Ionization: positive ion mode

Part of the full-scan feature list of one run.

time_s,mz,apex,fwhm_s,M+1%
923,313.912,1.8e1,8,-
923,715.203,1.7e1,5,-
923,113.966,1.3e1,8,-
923,302.983,1.2e1,4,-
924,284.914,4.2e1,5,-
924,622.620,2.6e1,3,-
924,608.612,2.4e1,3,-
924,100.961,2.0e1,8,-
924,225.001,1.1e1,7,-
924,601.550,1.0e1,7,-
924,318.294,9.1e0,3,-
925,552.552,3.6e1,6,-
925,453.787,2.7e1,9,-
925,554.562,2.6e1,5,-
925,577.550,2.2e1,5,-
925,662.663,1.5e1,3,-
925,142.996,3.0e1,6,-
925,536.521,2.6e1,6,-
925,616.579,1.7e1,4,-
925,113.961,1.2e1,6,-
925,102.508,1.1e1,12,-
925,506.491,1.0e1,4,-
925,751.528,7.1e0,4,-
926,566.568,3.1e1,7,-
926,606.590,3.0e1,5,-
926,498.496,2.3e1,6,-
926,611.643,1.4e1,5,-
926,526.546,2.5e1,4,52
926,636.639,2.3e1,9,-
926,633.631,1.8e1,4,-
926,589.553,1.7e1,3,-
927,550.531,3.2e1,5,-
927,138.980,3.1e1,12,-
927,578.566,2.9e1,7,-
927,156.996,1.6e1,7,-
927,752.530,7.1e0,4,-
927,541.210,2.2e1,3,-
927,666.703,2.0e1,4,-
927,646.626,2.0e1,3,-
927,244.887,1.5e1,4,-
927,542.566,1.4e1,3,-
927,682.173,7.4e0,5,-
928,620.611,3.3e1,4,-
928,165.991,3.1e1,7,-
928,496.487,2.8e1,3,-
928,605.598,1.8e1,11,-
928,539.550,1.8e1,2,-
928,158.970,1.4e1,4,-
928,661.630,1.1e1,4,-
928,154.972,7.9e0,6,-
928,112.120,6.1e0,3,-
928,103.960,1.5e1,7,-
928,171.153,8.1e0,5,-
929,538.539,4.0e1,11,-
929,508.496,2.6e1,5,-
929,606.606,2.3e1,4,-
929,512.511,2.2e1,6,-
929,610.639,2.2e1,6,-
929,509.487,1.4e1,4,-
929,157.087,8.4e0,9,-
930,145.962,3.5e1,6,-
930,576.555,3.3e1,4,-
930,620.616,2.8e1,6,-
930,644.622,2.1e1,4,-
930,105.953,1.3e1,4,-
930,551.545,2.1e1,6,-
930,630.584,1.9e1,3,-
930,647.600,1.2e1,5,-
930,633.618,1.1e1,3,-
931,186.987,4.1e1,4,-
931,562.536,2.9e1,18,45
931,494.825,1.9e1,6,-
931,642.604,1.8e1,6,-
931,607.592,1.7e1,4,-
931,628.594,1.3e1,4,-
931,590.568,2.7e1,8,-
931,508.285,1.5e1,8,-
931,549.539,1.3e1,3,-
931,601.548,8.1e0,3,-
932,140.962,1.3e1,4,-
932,682.628,9.1e0,3,-
932,145.957,3.4e1,16,-
932,602.566,2.6e1,6,-
932,660.649,2.5e1,9,-
932,494.478,2.2e1,6,-
932,595.589,1.6e1,5,-
933,592.585,3.4e1,4,-
933,101.010,2.6e1,21,-
933,117.961,1.2e1,3,-
933,529.246,9.1e0,5,-
933,524.522,3.6e1,7,-
933,678.706,2.0e1,4,-
933,555.556,1.6e1,5,-
934,284.918,3.9e1,7,-
934,146.986,2.7e1,5,-
934,110.022,2.1e1,17,-
934,624.638,1.9e1,5,-
934,635.632,1.8e1,6,-
934,532.487,1.7e1,6,-
934,102.128,1.7e1,8,-
934,928.248,1.4e1,4,-
934,550.542,4.3e1,20,-
934,552.563,3.8e1,4,-
935,384.354,4.9e1,4,-
935,540.548,3.4e1,6,-
935,496.496,2.4e1,13,-
935,638.557,8.7e0,4,-
935,537.506,2.5e1,5,-
935,633.617,1.8e1,4,-
935,680.712,1.5e1,5,-
935,494.809,1.3e1,5,-
935,224.988,8.1e0,3,-
936,186.982,4.2e1,5,-
936,554.572,2.8e1,5,-
936,182.191,1.8e1,3,-
936,149.025,1.0e1,5,-
936,112.087,8.5e0,7,-
936,536.523,4.5e1,11,-
936,594.611,4.2e1,5,-
936,538.529,3.4e1,4,-
936,534.499,2.5e1,6,-
936,579.574,2.3e1,7,-
936,103.960,2.2e1,7,-
936,102.083,1.4e1,7,-
936,656.607,1.4e1,3,-
937,620.625,3.1e1,8,-
937,648.640,3.0e1,4,-
937,660.634,2.1e1,4,-
937,632.586,2.0e1,4,-
937,555.570,1.9e1,5,-
937,498.510,1.6e1,3,-
937,100.959,1.2e1,4,-
937,608.620,3.6e1,10,-
937,559.511,1.1e1,5,-
937,171.151,8.1e0,6,-
938,284.913,3.4e1,7,-
938,634.624,3.0e1,6,-
938,526.538,2.8e1,6,-
938,664.672,1.9e1,4,-
938,170.100,1.0e1,4,-
938,547.495,9.1e0,6,-
938,217.108,7.1e0,5,-
938,223.995,3.8e1,5,-
938,676.678,2.2e1,4,-
938,572.514,1.5e1,5,-
939,550.533,3.5e1,3,-
939,556.593,1.9e1,5,-
939,413.284,1.4e1,5,-
939,661.663,1.4e1,7,-
939,704.729,1.2e1,3,-
939,613.560,9.1e0,4,-
939,580.587,4.3e1,14,-
939,567.570,2.7e1,8,-
939,523.513,1.8e1,8,-
939,520.481,1.5e1,3,-
939,136.021,1.5e1,5,-
939,541.551,1.2e1,7,-
939,369.354,9.1e0,4,-
940,384.348,5.1e1,5,-
940,182.195,1.3e1,6,-
940,472.496,9.1e0,4,-
940,449.276,9.1e0,4,-
940,102.509,7.1e0,5,-
940,658.634,2.5e1,4,-
940,113.518,1.1e1,3,-
940,497.486,9.1e0,5,-
941,618.597,3.3e1,6,-
941,582.602,2.9e1,9,-
941,244.897,2.0e1,4,-
941,100.961,1.4e1,4,-
941,369.345,1.3e1,4,-
941,684.654,1.2e1,5,-
941,514.545,1.2e1,7,-
941,590.559,3.2e1,6,-
941,646.629,2.6e1,4,-
941,586.523,1.6e1,6,-
941,483.477,9.1e0,5,-
941,228.199,8.1e0,5,-
941,109.519,6.9e0,5,-
942,407.335,2.7e1,8,-
942,644.620,2.4e1,5,-
942,664.680,2.2e1,4,-
942,569.598,1.7e1,3,-
942,528.544,1.3e1,8,-
942,552.549,4.2e1,3,-
942,622.635,3.8e1,15,-
942,186.985,3.7e1,7,-
942,102.131,2.1e1,35,-
942,149.027,1.1e1,5,-
943,592.582,4.7e1,6,-
943,763.447,4.4e1,4,66
943,548.517,2.7e1,8,-
943,165.991,2.4e1,5,-
943,660.658,2.3e1,5,-
943,103.957,2.1e1,12,-
943,674.670,1.9e1,6,-
943,498.513,1.8e1,5,-
943,286.917,1.3e1,5,-
943,712.674,1.0e1,5,-
943,584.606,1.8e1,4,-
